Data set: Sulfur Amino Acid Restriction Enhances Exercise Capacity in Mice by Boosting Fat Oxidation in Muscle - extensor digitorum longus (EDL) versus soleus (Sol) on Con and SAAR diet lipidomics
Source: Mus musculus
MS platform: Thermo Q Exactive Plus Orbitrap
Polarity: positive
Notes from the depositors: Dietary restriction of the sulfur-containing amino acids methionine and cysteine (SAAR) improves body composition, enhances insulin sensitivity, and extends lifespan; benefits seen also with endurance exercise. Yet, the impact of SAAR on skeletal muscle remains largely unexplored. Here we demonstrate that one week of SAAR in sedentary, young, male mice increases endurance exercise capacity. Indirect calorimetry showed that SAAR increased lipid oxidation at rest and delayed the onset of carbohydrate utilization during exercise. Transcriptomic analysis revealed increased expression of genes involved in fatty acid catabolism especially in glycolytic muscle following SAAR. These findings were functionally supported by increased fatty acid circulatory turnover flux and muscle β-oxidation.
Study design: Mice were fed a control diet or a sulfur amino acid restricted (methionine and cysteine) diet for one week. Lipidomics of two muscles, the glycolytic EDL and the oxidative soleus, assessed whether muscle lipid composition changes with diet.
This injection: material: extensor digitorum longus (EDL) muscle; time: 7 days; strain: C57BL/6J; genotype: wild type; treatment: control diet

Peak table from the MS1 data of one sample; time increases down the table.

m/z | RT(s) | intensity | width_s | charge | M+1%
621.391 | 572 | 3.3e5 | 6 | - | -
868.532 | 573 | 8.5e5 | 15 | 1 | 53
645.389 | 573 | 7.1e5 | 8 | 1 | 40
295.206 | 573 | 4.8e5 | 10 | - | -
348.287 | 573 | 4.6e5 | 8 | - | -
483.272 | 573 | 4.5e5 | 29 | - | -
345.180 | 573 | 4.5e5 | 11 | - | -
533.418 | 573 | 3.4e5 | 18 | - | -
326.305 | 575 | 1.0e6 | 11 | 1 | 22
419.349 | 575 | 9.5e5 | 11 | - | -
367.357 | 575 | 6.9e5 | 11 | 1 | 24
888.524 | 575 | 5.7e5 | 49 | 1 | 48
744.583 | 575 | 5.7e5 | 10 | 1 | 38
446.348 | 575 | 5.1e5 | 18 | - | -
451.303 | 575 | 4.9e5 | 18 | - | -
554.463 | 575 | 3.9e5 | 10 | - | -
317.247 | 576 | 1.8e6 | 13 | 1 | 24
846.549 | 576 | 1.4e6 | 35 | 1 | 53
404.352 | 576 | 7.0e5 | 21 | - | -
828.503 | 576 | 6.9e5 | 31 | 1 | 53
700.442 | 576 | 6.5e5 | 8 | - | -
637.468 | 576 | 6.4e5 | 11 | 2 | 65
378.336 | 576 | 4.4e5 | 11 | - | -
510.392 | 576 | 4.1e5 | 10 | - | -
560.369 | 576 | 3.4e5 | 13 | - | -
481.425 | 577 | 1.1e6 | 17 | 1 | 28
372.347 | 577 | 8.6e5 | 10 | - | -
429.321 | 577 | 7.5e5 | 17 | 1 | 25
580.530 | 577 | 7.2e5 | 24 | 1 | 39
293.284 | 577 | 5.9e5 | 29 | - | -
335.294 | 577 | 5.7e5 | 46 | 1 | 22
608.474 | 577 | 4.6e5 | 25 | - | -
538.387 | 579 | 1.6e6 | 11 | 1 | 29
498.452 | 579 | 1.3e6 | 19 | 1 | 33
503.407 | 579 | 1.1e6 | 15 | 1 | 29
365.105 | 579 | 3.3e5 | 187 | - | -
291.268 | 580 | 1.9e6 | 26 | 1 | 21
458.384 | 580 | 1.4e6 | 13 | 1 | 26
369.336 | 580 | 8.5e5 | 11 | 1 | 19
297.221 | 580 | 7.6e5 | 11 | - | -
615.455 | 580 | 5.5e5 | 11 | 2 | 77
540.462 | 580 | 5.5e5 | 50 | - | -
568.493 | 580 | 3.7e5 | 92 | - | -
494.405 | 580 | 3.2e5 | 11 | - | -
337.214 | 582 | 2.5e6 | 10 | 1 | 23
323.198 | 582 | 1.4e6 | 15 | 1 | 21
369.297 | 582 | 1.3e6 | 10 | 1 | 18
318.243 | 582 | 1.1e6 | 17 | 1 | 20
435.420 | 582 | 9.8e5 | 10 | 1 | 30
281.190 | 582 | 8.8e5 | 10 | - | -
315.232 | 582 | 7.7e5 | 11 | 1 | 25
475.412 | 582 | 7.0e5 | 8 | 1 | 31
309.218 | 582 | 5.9e5 | 19 | - | -
673.420 | 582 | 5.9e5 | 7 | 1 | 47
828.537 | 582 | 5.5e5 | 29 | 1 | 51
700.557 | 582 | 4.9e5 | 10 | 1 | 36
332.258 | 582 | 4.8e5 | 10 | - | -
359.196 | 582 | 4.5e5 | 18 | - | -
466.249 | 582 | 4.3e5 | 11 | - | -
270.230 | 582 | 4.0e5 | 15 | - | -
505.424 | 582 | 3.9e5 | 11 | - | -
397.271 | 582 | 3.3e5 | 11 | - | -
347.315 | 583 | 1.2e6 | 10 | 1 | 17
270.279 | 583 | 7.3e5 | 14 | - | -
364.342 | 583 | 5.7e5 | 10 | - | -
510.437 | 583 | 5.0e5 | 10 | - | -
687.604 | 583 | 4.4e5 | 13 | 1 | 37
353.266 | 584 | 2.0e6 | 10 | 1 | 19
331.284 | 584 | 1.1e6 | 10 | 1 | 23
593.442 | 584 | 6.5e5 | 10 | 2 | 60
281.247 | 586 | 1.8e6 | 11 | 1 | 20
790.559 | 586 | 6.6e5 | 24 | - | -
790.510 | 586 | 4.7e5 | 13 | 1 | 51
564.447 | 586 | 3.7e5 | 21 | - | -
299.258 | 586 | 3.5e5 | 11 | - | -
466.329 | 587 | 2.1e6 | 10 | 1 | 25
327.229 | 587 | 1.7e6 | 22 | - | -
251.047 | 587 | 7.4e5 | 17 | - | -
391.203 | 587 | 4.6e5 | 11 | - | -
679.635 | 587 | 3.6e5 | 13 | 1 | 41
468.441 | 589 | 8.2e5 | 28 | 1 | 34
451.414 | 589 | 7.4e5 | 29 | 1 | 31
304.261 | 589 | 6.2e5 | 10 | - | -
291.195 | 590 | 1.2e6 | 11 | 1 | 17
555.243 | 590 | 6.6e5 | 10 | 1 | 33
295.299 | 590 | 6.0e5 | 15 | - | -
656.531 | 590 | 5.4e5 | 11 | 1 | 35
571.429 | 590 | 4.2e5 | 10 | - | -
577.224 | 590 | 3.7e5 | 7 | - | -
449.399 | 590 | 3.4e5 | 57 | - | -
699.604 | 591 | 1.7e6 | 13 | 1 | 48
482.420 | 591 | 1.1e6 | 13 | 1 | 28
721.585 | 591 | 8.0e5 | 10 | 1 | 48
339.289 | 591 | 4.1e5 | 21 | - | -
854.519 | 591 | 3.6e5 | 32 | 1 | 48
473.396 | 591 | 3.3e5 | 18 | - | -
368.425 | 593 | 1.6e6 | 13 | 1 | 25
466.410 | 593 | 5.4e5 | 10 | - | -
520.421 | 593 | 3.2e5 | 25 | - | -
352.190 | 594 | 4.2e5 | 8 | - | -
